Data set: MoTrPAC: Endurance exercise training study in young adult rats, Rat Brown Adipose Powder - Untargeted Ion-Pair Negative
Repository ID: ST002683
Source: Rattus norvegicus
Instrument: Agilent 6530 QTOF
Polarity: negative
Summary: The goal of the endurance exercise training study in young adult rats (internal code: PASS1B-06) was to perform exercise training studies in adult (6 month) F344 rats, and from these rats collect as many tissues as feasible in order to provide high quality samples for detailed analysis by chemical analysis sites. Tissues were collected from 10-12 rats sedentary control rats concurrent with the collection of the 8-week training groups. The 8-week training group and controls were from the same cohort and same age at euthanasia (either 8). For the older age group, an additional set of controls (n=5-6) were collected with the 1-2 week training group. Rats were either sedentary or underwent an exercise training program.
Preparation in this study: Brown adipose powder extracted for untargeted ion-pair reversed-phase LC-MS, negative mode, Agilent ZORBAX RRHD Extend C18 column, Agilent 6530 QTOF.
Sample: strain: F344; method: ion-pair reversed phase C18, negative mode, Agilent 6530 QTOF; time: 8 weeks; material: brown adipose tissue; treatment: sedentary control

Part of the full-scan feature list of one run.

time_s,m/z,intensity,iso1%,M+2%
972,732.453,3.0e3,52,18
972,651.447,2.5e3,47,-
973,448.229,8.6e3,18,-
973,463.160,5.5e3,25,61
973,445.255,5.2e3,41,-
973,494.310,5.1e3,-,-
973,451.205,3.9e3,-,-
973,670.461,3.4e3,39,-
973,667.488,2.6e3,-,-
974,611.544,3.8e3,37,-
975,771.480,2.7e3,62,-
976,684.346,3.7e3,-,-
976,854.300,3.5e3,37,-
977,596.393,8.5e3,38,-
977,939.276,2.8e3,37,-
978,549.293,7.9e3,40,-
978,719.248,6.2e3,28,-
978,634.271,6.0e3,26,-
978,804.226,4.6e3,32,-
978,578.350,3.6e3,43,-
978,889.203,3.5e3,27,-
978,974.179,3.0e3,-,-
979,1059.158,2.4e3,-,-
980,373.296,2.3e3,-,-
982,569.357,4.8e3,46,-
982,953.041,3.6e3,-,-
983,1038.018,4.1e3,-,-
983,566.101,2.9e3,-,-
984,623.350,7.9e3,33,-
984,492.320,4.1e3,42,-
986,443.249,4.5e3,34,-
986,604.365,3.4e3,-,-
986,392.243,3.2e3,-,-
986,444.316,2.6e3,47,-
986,1109.233,2.3e3,-,-
987,596.393,7.6e3,-,-
987,467.288,4.6e3,42,-
987,684.347,4.1e3,33,-
987,389.268,4.0e3,-,-
987,386.328,3.7e3,28,-
987,506.245,2.6e3,50,-
988,357.281,2.6e3,-,-
989,1166.696,1.0e4,-,-
989,848.563,4.1e3,-,-
990,861.506,3.3e3,84,-
995,936.518,4.0e3,-,-
995,772.513,3.6e3,51,-
996,851.540,1.1e4,42,-
996,571.373,4.0e3,38,-
996,748.486,3.6e3,50,-
997,459.329,4.0e3,41,-
999,295.264,5.3e3,-,-
999,877.557,3.1e3,67,-
999,1122.996,3.1e3,-,-
1000,572.312,3.6e3,47,28
1005,417.322,1.1e4,30,-
1008,544.281,5.7e3,-,-
1008,415.324,2.5e3,-,-
1009,848.552,3.6e3,-,-
1010,333.280,4.4e3,25,-
1010,633.362,3.1e3,-,-
1010,1146.199,3.0e3,43,-
1010,590.393,2.6e3,-,-
1011,721.313,7.9e3,41,16
1011,806.292,6.8e3,35,13
1011,891.269,5.3e3,45,-
1011,976.246,5.0e3,42,-
1011,1061.224,4.2e3,27,-
1012,847.521,6.3e3,-,-
1013,369.301,3.0e3,-,-
1013,494.329,2.5e3,-,-
1016,577.375,1.1e4,37,11
1016,613.384,7.5e3,-,-
1016,662.353,3.3e3,54,-
1016,832.308,2.6e3,-,-
1017,484.277,4.0e3,43,-
1018,610.409,3.1e3,-,-
1018,729.594,2.4e3,-,-
1020,793.534,2.4e3,-,-
1020,793.584,2.3e3,56,-
1023,463.289,8.3e3,39,-
1023,465.176,7.0e3,26,45
1023,945.489,5.9e3,-,-
1023,613.559,4.5e3,64,23
1023,1030.466,2.9e3,-,-
1023,1029.874,2.8e3,-,-
1023,359.295,2.8e3,-,-
1023,983.816,2.3e3,72,-
1023,532.248,2.3e3,-,-
1024,450.245,1.1e4,30,9
1024,985.832,9.8e3,68,32
1024,447.271,8.3e3,25,-
1024,671.520,5.4e3,42,-
1024,453.220,4.8e3,-,-
1024,674.496,3.1e3,54,-
1024,1011.859,3.1e3,73,39
1024,462.201,2.3e3,-,-
1026,1030.876,2.9e3,51,-
1026,792.522,2.8e3,-,-
1028,572.313,4.3e3,50,24
1030,394.258,6.6e3,24,-
1030,977.913,4.1e3,69,51
1030,564.345,3.2e3,44,-
1030,734.620,2.5e3,-,-
1031,391.285,8.0e3,25,-
1031,668.403,4.2e3,-,-
1031,605.407,3.4e3,33,-
1031,887.577,2.5e3,-,-
1034,383.317,2.6e3,-,-
1035,847.571,4.9e3,-,-
1035,934.644,2.5e3,62,-
1037,409.312,1.1e4,30,-
1037,945.490,9.2e3,54,-
1037,1030.467,4.6e3,44,-
1037,446.331,4.4e3,32,-
1037,1115.444,2.7e3,57,-
1038,904.530,3.7e3,-,-
1038,940.611,2.7e3,-,-
1039,684.397,9.2e3,37,15
1039,373.311,5.1e3,31,-
1039,621.401,5.0e3,44,-
1039,606.380,4.4e3,48,-
1039,706.378,2.3e3,-,-
1041,477.308,2.9e3,-,-
1043,472.347,4.7e3,41,-
1044,774.531,2.6e3,-,-
1046,297.280,9.2e3,-,-
1046,358.198,2.5e3,-,-
1047,905.533,2.5e3,-,-
1049,744.605,2.7e3,-,-
